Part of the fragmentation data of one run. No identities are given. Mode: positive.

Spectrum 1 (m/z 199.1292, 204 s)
105.032 (14)
105.068 (14)
123.084 (11)
124.010 (12)
140.058 (15)
156.136 (23)
163.111 (12)
166.069 (17)
167.019 (12)
168.053 (14)
168.079 (10)
176.990 (13)
183.145 (27)
183.176 (14)
189.003 (11)
191.950 (14)
196.945 (11)
199.128 (100)

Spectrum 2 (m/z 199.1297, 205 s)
85.103 (17)
104.011 (19)
123.080 (21)
123.111 (22)
137.063 (21)
154.097 (24)
159.967 (27)
161.069 (25)
163.109 (26)
176.034 (24)
178.044 (23)
181.075 (21)
182.156 (22)
183.148 (26)
183.176 (18)
187.057 (27)
188.067 (21)
199.129 (100)

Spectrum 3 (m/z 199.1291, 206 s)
81.074 (24)
91.951 (20)
114.972 (18)
119.083 (23)
126.033 (26)
137.050 (22)
141.089 (22)
146.959 (24)
153.089 (22)
156.150 (31)
157.993 (28)
175.025 (18)
182.958 (26)
183.103 (22)
183.139 (31)
188.071 (24)
194.040 (20)
199.132 (100)

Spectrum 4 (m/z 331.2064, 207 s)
97.068 (9)
133.082 (10)
149.058 (13)
181.078 (9)
202.109 (9)
210.107 (10)
216.122 (17)
243.159 (9)
245.139 (9)
272.177 (9)
289.131 (9)
293.172 (10)
295.155 (9)
303.884 (10)
311.079 (10)
329.191 (15)
329.249 (9)
331.207 (100)

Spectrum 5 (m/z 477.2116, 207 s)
79.002 (31)
120.080 (35)
125.055 (30)
143.071 (34)
151.072 (51)
199.071 (32)
212.068 (30)
223.074 (43)
232.095 (31)
233.141 (34)
237.094 (31)
279.136 (100)
297.153 (63)
369.087 (32)
437.082 (31)
447.256 (36)
468.256 (42)
475.231 (41)

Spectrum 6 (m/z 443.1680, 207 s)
133.098 (79)
168.029 (78)
190.068 (88)
191.146 (90)
193.058 (88)
201.089 (71)
203.025 (78)
222.992 (80)
223.051 (73)
233.082 (70)
244.830 (70)
288.176 (71)
301.094 (80)
346.088 (84)
361.122 (79)
371.148 (100)
379.157 (71)
428.251 (71)

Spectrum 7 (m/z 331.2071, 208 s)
99.046 (17)
121.098 (17)
123.122 (20)
143.095 (38)
147.123 (20)
149.057 (26)
151.078 (31)
160.119 (17)
184.105 (17)
187.078 (25)
198.790 (22)
216.129 (20)
237.088 (18)
295.186 (21)
308.738 (20)
327.844 (20)
329.179 (25)
331.208 (100)

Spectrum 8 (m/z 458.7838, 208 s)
89.062 (96)
133.086 (100)
139.076 (27)
144.074 (30)
166.084 (27)
175.097 (29)
177.113 (83)
181.048 (27)
188.100 (39)
210.117 (30)
221.137 (36)
233.080 (26)
234.126 (26)
243.150 (70)
274.161 (27)
283.161 (33)
397.179 (30)
456.383 (28)

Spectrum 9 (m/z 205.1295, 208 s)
81.958 (36)
107.085 (34)
120.096 (32)
125.097 (26)
145.939 (16)
149.092 (43)
167.013 (42)
170.027 (70)
176.018 (27)
178.122 (38)
180.087 (21)
181.113 (53)
184.061 (100)
187.087 (40)
189.942 (29)
195.041 (49)
198.096 (60)
205.129 (88)

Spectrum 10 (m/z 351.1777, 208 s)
93.070 (63)
107.054 (81)
139.102 (68)
175.143 (72)
194.118 (75)
198.101 (78)
211.129 (63)
218.097 (68)
219.096 (66)
224.121 (64)
259.178 (81)
293.148 (63)
305.084 (65)
306.210 (71)
333.197 (100)
333.302 (65)
336.237 (63)
349.169 (87)

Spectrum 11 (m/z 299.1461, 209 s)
97.068 (40)
111.081 (37)
121.103 (42)
155.043 (33)
195.077 (37)
203.014 (40)
223.131 (49)
239.234 (38)
256.096 (38)
257.249 (33)
264.088 (33)
275.146 (36)
278.098 (34)
282.177 (36)
283.150 (69)
283.194 (37)
297.167 (44)
299.143 (100)

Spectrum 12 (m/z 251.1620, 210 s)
107.084 (21)
120.086 (16)
121.028 (19)
121.098 (19)
123.073 (20)
123.122 (20)
139.872 (19)
165.090 (19)
175.097 (20)
189.085 (17)
201.070 (24)
209.077 (19)
210.058 (25)
212.178 (16)
221.096 (28)
239.076 (20)
241.042 (26)
251.162 (100)

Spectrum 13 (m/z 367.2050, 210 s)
99.011 (27)
111.044 (17)
166.074 (20)
171.113 (17)
207.147 (18)
209.094 (16)
212.138 (16)
251.123 (36)
267.140 (16)
289.139 (16)
291.150 (18)
309.164 (37)
331.154 (24)
348.106 (19)
364.841 (18)
365.187 (49)
365.411 (16)
367.203 (100)

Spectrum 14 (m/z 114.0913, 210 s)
94.044 (10)
97.076 (11)
114.093 (100)

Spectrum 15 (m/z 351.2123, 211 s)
97.064 (16)
121.087 (18)
133.091 (15)
141.871 (14)
167.070 (17)
173.095 (14)
181.115 (18)
191.119 (16)
195.149 (15)
205.124 (15)
209.109 (15)
235.090 (24)
238.155 (16)
256.895 (18)
270.161 (14)
328.172 (17)
334.133 (16)
351.207 (100)

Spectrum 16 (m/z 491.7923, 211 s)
103.036 (39)
115.085 (40)
133.084 (100)
166.100 (40)
175.096 (41)
177.111 (96)
181.059 (38)
210.119 (65)
232.127 (64)
251.073 (57)
276.157 (47)
303.181 (42)
379.195 (39)
396.162 (37)
439.145 (40)
480.796 (71)
483.776 (55)
491.791 (64)

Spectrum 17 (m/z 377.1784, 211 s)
111.084 (44)
133.087 (44)
135.076 (51)
141.100 (46)
169.129 (44)
185.082 (47)
186.096 (45)
191.127 (47)
202.099 (46)
203.087 (77)
213.105 (71)
213.137 (93)
214.118 (44)
231.125 (100)
232.126 (47)
257.220 (48)
325.172 (44)
359.176 (46)

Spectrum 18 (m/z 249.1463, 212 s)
97.062 (18)
107.085 (23)
125.059 (21)
126.097 (16)
140.998 (16)
157.164 (18)
176.110 (17)
187.133 (18)
193.086 (24)
213.097 (21)
217.042 (18)
217.074 (21)
228.106 (18)
236.144 (19)
237.092 (19)
238.106 (16)
239.052 (19)
249.144 (100)

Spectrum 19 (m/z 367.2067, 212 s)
109.065 (38)
153.087 (30)
163.078 (30)
175.146 (31)
189.082 (29)
202.069 (29)
220.080 (38)
220.163 (39)
239.122 (30)
241.106 (29)
241.168 (30)
251.125 (46)
331.182 (29)
334.391 (33)
365.151 (29)
365.193 (70)
365.207 (73)
367.204 (100)

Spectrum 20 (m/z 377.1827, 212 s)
85.105 (37)
111.042 (70)
111.077 (44)
203.093 (100)
204.096 (37)
206.141 (38)
207.090 (49)
213.114 (46)
231.124 (68)
276.153 (37)
301.146 (39)
303.105 (34)
345.149 (34)
357.140 (33)
359.167 (89)
360.164 (56)
375.203 (37)
375.215 (35)

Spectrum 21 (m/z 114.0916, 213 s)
104.011 (6)
114.090 (100)

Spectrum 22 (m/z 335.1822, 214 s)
123.077 (35)
137.056 (34)
137.088 (37)
141.175 (32)
151.096 (36)
154.146 (35)
162.049 (35)
167.069 (77)
171.118 (38)
181.123 (33)
193.053 (35)
202.057 (38)
242.209 (34)
254.114 (36)
259.732 (36)
283.083 (35)
333.158 (57)
335.180 (100)

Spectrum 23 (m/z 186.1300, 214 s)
82.072 (10)
125.992 (12)
127.094 (11)
138.980 (12)
143.988 (10)
144.007 (13)
145.104 (16)
145.994 (12)
146.107 (10)
162.002 (12)
163.113 (100)
164.115 (19)
166.044 (10)
167.103 (12)
168.115 (11)
170.053 (12)
181.125 (18)
186.131 (40)

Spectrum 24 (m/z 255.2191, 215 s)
81.032 (15)
119.088 (15)
121.098 (12)
123.116 (33)
127.072 (14)
158.100 (12)
169.093 (12)
193.055 (14)
195.133 (13)
198.090 (16)
216.097 (16)
231.030 (17)
231.163 (14)
237.150 (16)
239.122 (12)
239.150 (12)
245.088 (15)
255.217 (100)

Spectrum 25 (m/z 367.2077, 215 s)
103.052 (25)
116.053 (24)
140.112 (26)
153.090 (33)
179.114 (40)
183.101 (27)
189.003 (24)
192.098 (30)
231.133 (26)
244.056 (29)
307.230 (24)
326.144 (28)
331.190 (28)
333.183 (25)
360.144 (28)
365.166 (35)
365.197 (88)
367.207 (100)

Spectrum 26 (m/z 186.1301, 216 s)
84.960 (13)
93.070 (12)
93.975 (12)
95.912 (11)
97.991 (12)
113.060 (12)
127.088 (18)
134.937 (12)
141.097 (12)
144.055 (12)
144.996 (11)
145.103 (12)
162.004 (12)
162.041 (11)
163.113 (100)
167.136 (12)
169.098 (14)
181.123 (17)

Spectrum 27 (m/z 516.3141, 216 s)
87.048 (25)
89.057 (35)
103.041 (24)
131.066 (32)
133.086 (72)
146.093 (27)
155.097 (64)
164.113 (26)
168.105 (28)
177.112 (100)
178.117 (24)
199.127 (25)
222.123 (29)
229.110 (26)
243.153 (23)
268.197 (23)
283.175 (23)
485.293 (25)

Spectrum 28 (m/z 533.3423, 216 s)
132.098 (48)
177.115 (84)
209.086 (51)
232.133 (100)
239.125 (46)
241.084 (49)
254.143 (45)
269.134 (56)
287.158 (53)
305.123 (68)
308.148 (74)
413.265 (51)
419.138 (49)
479.151 (56)
513.265 (49)
516.327 (84)
527.290 (74)
528.042 (49)

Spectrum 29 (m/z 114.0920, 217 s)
85.151 (18)
96.994 (18)
103.315 (24)
111.539 (32)
114.092 (100)

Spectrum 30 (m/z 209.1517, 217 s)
99.050 (46)
99.080 (43)
127.072 (71)
131.089 (46)
135.074 (42)
139.055 (52)
139.109 (59)
144.012 (46)
147.132 (48)
149.055 (43)
156.018 (55)
165.115 (49)
166.113 (50)
168.107 (51)
187.073 (45)
193.105 (68)
200.079 (45)
209.150 (100)

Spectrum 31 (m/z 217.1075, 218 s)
105.034 (17)
117.081 (29)
124.087 (31)
151.079 (19)
164.047 (17)
166.059 (28)
168.130 (18)
169.947 (18)
171.063 (29)
171.113 (16)
174.121 (13)
187.081 (5)
198.042 (24)
199.166 (17)
208.095 (20)
217.106 (100)

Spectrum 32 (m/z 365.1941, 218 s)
98.981 (65)
99.046 (71)
140.890 (74)
153.092 (79)
158.098 (76)
167.074 (86)
193.136 (65)
203.065 (79)
243.098 (70)
264.133 (76)
297.120 (71)
328.193 (70)
340.145 (76)
346.306 (80)
347.186 (66)
349.186 (66)
363.225 (91)
365.193 (100)

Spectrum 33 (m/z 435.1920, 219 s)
107.085 (25)
121.040 (29)
137.060 (21)
139.068 (16)
146.095 (18)
188.080 (16)
212.112 (16)
235.161 (20)
251.138 (18)
252.115 (19)
329.206 (18)
329.985 (20)
349.156 (18)
363.077 (18)
417.188 (51)
418.188 (23)
433.229 (16)
435.197 (100)

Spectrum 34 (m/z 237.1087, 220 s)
85.098 (11)
113.057 (12)
113.083 (11)
119.933 (13)
139.079 (12)
161.100 (10)
165.095 (13)
167.032 (12)
171.056 (11)
175.149 (14)
183.133 (13)
184.070 (11)
187.092 (13)
191.141 (14)
194.126 (12)
197.042 (11)
213.100 (11)
237.109 (100)

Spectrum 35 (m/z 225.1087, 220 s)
95.052 (22)
99.042 (31)
106.124 (18)
121.066 (28)
127.078 (49)
141.088 (21)
151.110 (53)
183.997 (19)
184.077 (34)
206.090 (21)
207.056 (22)
207.104 (21)
207.127 (26)
207.147 (22)
209.107 (39)
209.141 (18)
214.077 (19)
225.109 (100)

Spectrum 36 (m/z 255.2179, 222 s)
87.088 (5)
98.093 (6)
99.092 (6)
123.091 (5)
123.117 (6)
123.138 (6)
165.133 (5)
184.078 (6)
187.013 (5)
201.092 (11)
209.120 (5)
215.171 (6)
229.083 (6)
229.110 (6)
237.151 (8)
246.114 (5)
247.083 (5)
255.218 (100)

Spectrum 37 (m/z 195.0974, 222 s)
107.085 (26)
109.125 (21)
121.063 (24)
133.941 (24)
135.039 (24)
135.113 (24)
137.028 (15)
138.063 (20)
139.074 (28)
154.959 (22)
155.142 (19)
161.096 (20)
163.086 (6)
177.048 (13)
177.130 (25)
179.103 (28)
193.097 (27)
195.094 (100)

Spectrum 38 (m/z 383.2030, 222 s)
91.054 (46)
109.104 (48)
116.029 (48)
117.053 (44)
141.126 (44)
167.106 (46)
215.129 (46)
247.084 (46)
274.191 (59)
297.127 (61)
305.161 (61)
307.084 (48)
340.109 (48)
363.200 (79)
364.241 (50)
365.217 (61)
381.217 (100)
383.198 (52)

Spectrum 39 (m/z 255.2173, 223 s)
82.027 (20)
97.103 (9)
98.091 (11)
99.044 (10)
112.123 (7)
123.120 (8)
129.088 (9)
137.135 (7)
154.067 (12)
156.139 (10)
182.055 (9)
185.077 (12)
189.079 (10)
214.184 (9)
235.097 (10)
239.148 (14)
241.106 (9)
255.216 (100)

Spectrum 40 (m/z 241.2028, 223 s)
100.123 (10)
119.093 (9)
123.112 (15)
139.074 (10)
140.147 (11)
147.822 (15)
162.099 (10)
181.128 (10)
199.087 (9)
200.095 (9)
205.109 (9)
207.087 (10)
211.114 (11)
219.085 (11)
221.096 (9)
227.050 (9)
239.076 (10)
241.204 (100)

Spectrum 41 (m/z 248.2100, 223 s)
105.062 (19)
123.046 (27)
123.108 (37)
124.113 (28)
141.121 (21)
142.983 (25)
155.103 (30)
171.063 (22)
171.105 (18)
213.045 (22)
215.122 (21)
217.085 (23)
218.088 (25)
218.124 (21)
219.126 (23)
227.113 (20)
239.217 (22)
248.211 (100)

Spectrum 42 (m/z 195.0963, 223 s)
100.046 (82)
119.846 (90)
129.032 (88)
133.084 (100)
136.133 (21)
137.091 (50)
153.050 (72)
173.058 (61)
175.035 (61)
176.110 (40)
178.006 (56)

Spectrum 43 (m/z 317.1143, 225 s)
107.049 (32)
109.104 (19)
124.101 (20)
149.059 (56)
153.065 (17)
158.994 (21)
177.016 (18)
179.146 (18)
185.034 (35)
227.149 (18)
236.080 (20)
244.119 (19)
249.031 (18)
249.151 (18)
255.155 (19)
267.104 (23)
301.212 (19)
317.113 (100)

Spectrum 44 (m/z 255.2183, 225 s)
84.078 (48)
100.040 (38)
123.119 (50)
140.112 (41)
141.081 (44)
170.156 (37)
180.092 (37)
185.113 (43)
193.130 (42)
195.133 (39)
199.100 (48)
204.123 (46)
214.184 (55)
219.141 (45)
232.126 (42)
235.137 (48)
239.168 (38)
255.220 (100)

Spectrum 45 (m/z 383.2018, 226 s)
123.042 (85)
135.046 (49)
139.104 (41)
147.118 (41)
173.118 (44)
175.112 (40)
177.069 (44)
190.046 (45)
220.104 (42)
221.134 (42)
303.126 (45)
321.258 (54)
363.217 (56)
365.224 (64)
380.253 (41)
381.207 (51)
381.683 (50)
383.200 (100)

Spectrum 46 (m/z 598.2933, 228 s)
121.026 (17)
123.122 (17)
184.074 (100)
193.110 (16)
199.127 (16)
202.105 (18)
232.107 (16)
237.052 (17)
258.120 (16)
271.108 (16)
314.997 (17)
325.150 (20)
329.812 (16)
362.180 (19)
370.142 (16)
383.162 (18)
477.746 (17)
598.295 (48)

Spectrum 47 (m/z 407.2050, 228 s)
83.053 (20)
137.054 (16)
139.102 (19)
167.108 (20)
173.074 (16)
175.075 (17)
234.177 (18)
242.113 (17)
251.124 (50)
269.080 (17)
317.192 (16)
323.142 (19)
330.318 (17)
382.108 (17)
390.108 (18)
390.206 (23)
405.180 (34)
407.206 (100)

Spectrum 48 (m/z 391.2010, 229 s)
149.026 (31)
159.082 (27)
171.099 (47)
173.073 (36)
189.114 (37)
202.108 (29)
203.088 (42)
233.111 (29)
239.064 (30)
241.084 (30)
246.146 (36)
249.106 (31)
251.116 (32)
272.094 (26)
331.196 (32)
373.182 (78)
374.172 (35)
389.248 (100)

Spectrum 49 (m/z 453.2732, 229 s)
89.060 (30)
111.077 (23)
133.084 (44)
137.021 (26)
177.111 (70)
188.105 (23)
190.122 (39)
194.922 (28)
195.038 (24)
210.120 (26)
315.110 (24)
315.152 (23)
395.280 (24)
417.235 (23)
433.249 (24)
451.226 (40)
451.271 (94)
453.279 (100)

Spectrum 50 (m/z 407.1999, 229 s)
138.056 (30)
147.084 (27)
205.095 (31)
228.130 (26)
233.106 (28)
239.084 (26)
265.087 (30)
293.134 (46)
305.168 (27)
317.188 (27)
323.135 (26)
346.232 (28)
373.177 (35)
387.240 (26)
391.160 (29)
403.783 (28)
405.190 (31)
407.204 (100)

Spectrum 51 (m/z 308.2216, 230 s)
112.114 (14)
148.127 (14)
161.132 (13)
179.135 (17)
180.129 (12)
182.114 (19)
187.153 (16)
193.141 (12)
208.138 (14)
234.150 (12)
256.115 (15)
262.108 (16)
268.089 (15)
275.126 (14)
290.210 (19)
298.224 (14)
299.107 (16)
308.217 (100)

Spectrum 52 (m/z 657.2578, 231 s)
118.090 (16)
120.085 (14)
129.167 (16)
133.067 (15)
173.100 (15)
179.999 (14)
181.048 (100)
182.052 (15)
191.072 (19)
194.073 (17)
299.131 (15)
310.080 (15)
311.163 (18)
343.098 (48)
350.119 (15)
427.123 (17)
587.716 (15)
601.921 (15)

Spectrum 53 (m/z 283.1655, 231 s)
99.040 (33)
107.048 (100)
108.044 (71)
115.038 (39)
121.068 (39)
124.083 (32)
160.114 (32)
207.096 (32)
211.114 (38)
234.068 (36)
237.098 (33)
241.137 (32)
261.986 (40)
262.092 (39)
264.146 (34)
265.139 (32)
265.161 (38)
267.023 (38)

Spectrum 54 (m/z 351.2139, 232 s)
95.084 (8)
110.072 (7)
127.113 (8)
165.082 (7)
177.093 (7)
215.093 (7)
236.107 (8)
248.145 (9)
251.088 (7)
263.913 (7)
264.139 (7)
297.219 (7)
304.050 (7)
317.216 (10)
336.186 (7)
345.873 (7)
349.202 (9)
351.213 (100)

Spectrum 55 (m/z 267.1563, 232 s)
129.065 (53)
133.048 (69)
142.114 (52)
157.060 (50)
165.013 (53)
183.103 (49)
187.005 (49)
205.095 (56)
206.104 (57)
225.125 (52)
225.206 (49)
232.183 (50)
236.140 (61)
245.070 (49)
247.094 (53)
249.164 (53)
260.960 (50)
267.153 (100)

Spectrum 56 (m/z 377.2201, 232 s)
121.103 (88)
143.076 (82)
145.121 (91)
148.118 (85)
159.988 (80)
167.109 (89)
187.111 (91)
189.060 (76)
189.099 (78)
189.126 (77)
233.117 (77)
258.174 (96)
275.116 (81)
323.239 (85)
345.101 (80)
348.106 (91)
364.063 (77)
369.679 (100)

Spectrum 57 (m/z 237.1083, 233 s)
99.042 (26)
125.990 (26)
138.108 (22)
139.079 (22)
142.122 (19)
153.094 (29)
185.115 (21)
195.104 (23)
196.089 (21)
201.174 (19)
205.098 (29)
215.067 (30)
218.092 (20)
219.088 (33)
221.117 (23)
224.104 (25)
226.066 (27)
237.106 (100)

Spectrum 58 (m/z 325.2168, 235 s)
109.065 (64)
121.105 (67)
139.080 (64)
141.095 (72)
144.119 (68)
151.081 (66)
155.108 (81)
159.127 (62)
171.110 (71)
193.133 (79)
198.082 (69)
234.065 (67)
267.176 (67)
278.218 (68)
287.098 (62)
306.177 (86)
307.212 (74)
325.221 (100)

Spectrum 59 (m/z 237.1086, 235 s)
97.062 (21)
120.081 (25)
121.099 (22)
138.068 (37)
163.116 (25)
174.093 (29)
179.101 (22)
183.127 (36)
193.103 (27)
205.101 (29)
215.110 (25)
215.160 (27)
219.088 (33)
219.150 (23)
222.058 (26)
231.067 (20)
233.081 (27)
237.108 (100)

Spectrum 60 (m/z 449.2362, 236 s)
95.087 (52)
123.082 (50)
133.092 (49)
140.068 (54)
151.072 (48)
154.166 (51)
161.099 (54)
213.117 (62)
223.075 (48)
318.110 (77)
319.032 (48)
320.967 (49)
341.246 (90)
393.192 (82)
411.197 (100)
415.710 (55)
432.192 (87)
447.224 (49)

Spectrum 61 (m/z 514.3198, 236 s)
89.058 (94)
124.079 (65)
143.100 (58)
149.094 (76)
168.106 (55)
177.116 (100)
210.105 (58)
221.139 (82)
234.108 (55)
252.103 (54)
269.135 (60)
271.181 (68)
353.244 (52)
373.097 (57)
391.236 (51)
433.213 (54)
509.493 (52)
511.257 (79)

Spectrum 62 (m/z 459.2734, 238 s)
97.066 (58)
98.985 (35)
144.076 (36)
154.120 (68)
162.128 (42)
180.098 (36)
189.113 (38)
197.117 (38)
207.102 (35)
227.123 (35)
245.135 (87)
271.164 (57)
383.182 (52)
416.264 (100)
417.268 (43)
441.266 (50)
442.259 (36)
457.232 (67)

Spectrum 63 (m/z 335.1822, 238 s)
120.080 (23)
123.117 (26)
162.074 (20)
169.101 (18)
173.006 (17)
173.126 (20)
181.088 (17)
190.938 (18)
193.045 (17)
201.042 (17)
222.110 (20)
228.070 (19)
243.049 (17)
270.105 (20)
314.137 (17)
319.146 (19)
321.972 (22)
335.187 (100)

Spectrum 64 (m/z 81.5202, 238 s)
79.017 (100)

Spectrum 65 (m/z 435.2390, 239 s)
102.062 (30)
117.055 (31)
137.058 (31)
151.069 (30)
155.095 (38)
183.103 (33)
227.129 (59)
244.880 (51)
259.069 (36)
259.092 (30)
281.080 (31)
305.032 (31)
321.134 (34)
377.193 (31)
379.203 (31)
433.223 (81)
433.469 (31)
435.241 (100)

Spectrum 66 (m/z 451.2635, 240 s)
127.115 (43)
131.067 (37)
155.106 (37)
159.107 (38)
175.104 (35)
187.021 (39)
245.141 (54)
246.132 (35)
251.075 (35)
261.135 (38)
262.131 (60)
267.790 (35)
285.171 (43)
292.060 (35)
422.293 (42)
435.292 (39)
449.240 (49)
451.263 (100)

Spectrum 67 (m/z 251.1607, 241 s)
93.067 (16)
97.097 (18)
108.033 (21)
139.074 (21)
151.165 (23)
154.011 (20)
159.078 (23)
167.083 (19)
175.130 (18)
184.062 (19)
193.117 (16)
207.136 (18)
208.067 (24)
211.753 (24)
232.126 (17)
238.115 (22)
242.101 (21)
251.164 (100)

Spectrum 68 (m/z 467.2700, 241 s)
113.062 (58)
121.103 (57)
133.004 (45)
155.098 (72)
157.125 (47)
209.034 (52)
237.119 (47)
258.034 (45)
265.150 (64)
277.138 (62)
284.839 (53)
291.151 (53)
310.186 (57)
345.667 (49)
349.150 (62)
464.209 (54)
465.250 (100)
465.294 (55)

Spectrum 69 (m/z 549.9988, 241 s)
89.061 (100)
124.074 (73)
155.096 (56)
168.032 (56)
177.107 (68)
181.047 (84)
203.099 (59)
265.129 (79)
279.094 (70)
303.095 (60)
337.095 (72)
427.136 (58)
457.752 (57)
516.309 (56)
517.186 (62)
519.019 (75)
547.249 (57)
547.283 (68)

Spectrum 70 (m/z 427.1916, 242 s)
123.080 (25)
127.117 (16)
141.060 (16)
161.061 (17)
176.105 (18)
185.050 (17)
199.124 (17)
223.087 (16)
224.151 (20)
246.120 (21)
265.016 (17)
356.258 (17)
376.109 (18)
391.196 (16)
393.240 (16)
425.211 (82)
425.269 (22)
427.195 (100)

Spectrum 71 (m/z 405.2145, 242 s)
125.095 (38)
138.049 (19)
143.067 (24)
144.117 (22)
171.109 (21)
199.094 (30)
217.109 (27)
227.125 (70)
231.118 (47)
244.147 (23)
245.136 (44)
333.683 (23)
369.247 (23)
373.212 (37)
387.201 (100)
388.215 (26)
403.203 (27)
405.214 (23)

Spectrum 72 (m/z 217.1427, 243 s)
89.060 (17)
95.086 (23)
129.129 (16)
135.116 (26)
153.124 (23)
154.128 (15)
163.098 (17)
171.144 (17)
181.155 (18)
184.043 (17)
184.089 (18)
185.110 (18)
187.800 (17)
189.039 (17)
195.049 (24)
199.135 (43)
206.104 (15)
217.139 (100)

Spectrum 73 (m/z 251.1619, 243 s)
92.985 (19)
127.075 (18)
130.061 (21)
142.091 (19)
149.136 (25)
167.078 (20)
169.127 (22)
173.011 (17)
180.116 (22)
188.100 (18)
191.828 (19)
205.135 (19)
207.202 (21)
220.101 (25)
228.097 (19)
232.101 (20)
248.082 (18)
251.158 (100)

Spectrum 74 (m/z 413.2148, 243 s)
107.087 (18)
133.088 (20)
164.108 (19)
201.166 (19)
235.000 (19)
263.194 (18)
271.236 (20)
284.185 (18)
285.100 (21)
291.184 (19)
312.131 (19)
317.029 (17)
339.207 (19)
340.211 (19)
377.235 (18)
403.208 (18)
411.178 (31)
413.212 (100)

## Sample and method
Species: Homo sapiens
Acquired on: maXis
Method: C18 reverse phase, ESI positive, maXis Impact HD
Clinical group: healthy
Material: skin swab, palm
Extract: ethanol-water (1:1)
Project: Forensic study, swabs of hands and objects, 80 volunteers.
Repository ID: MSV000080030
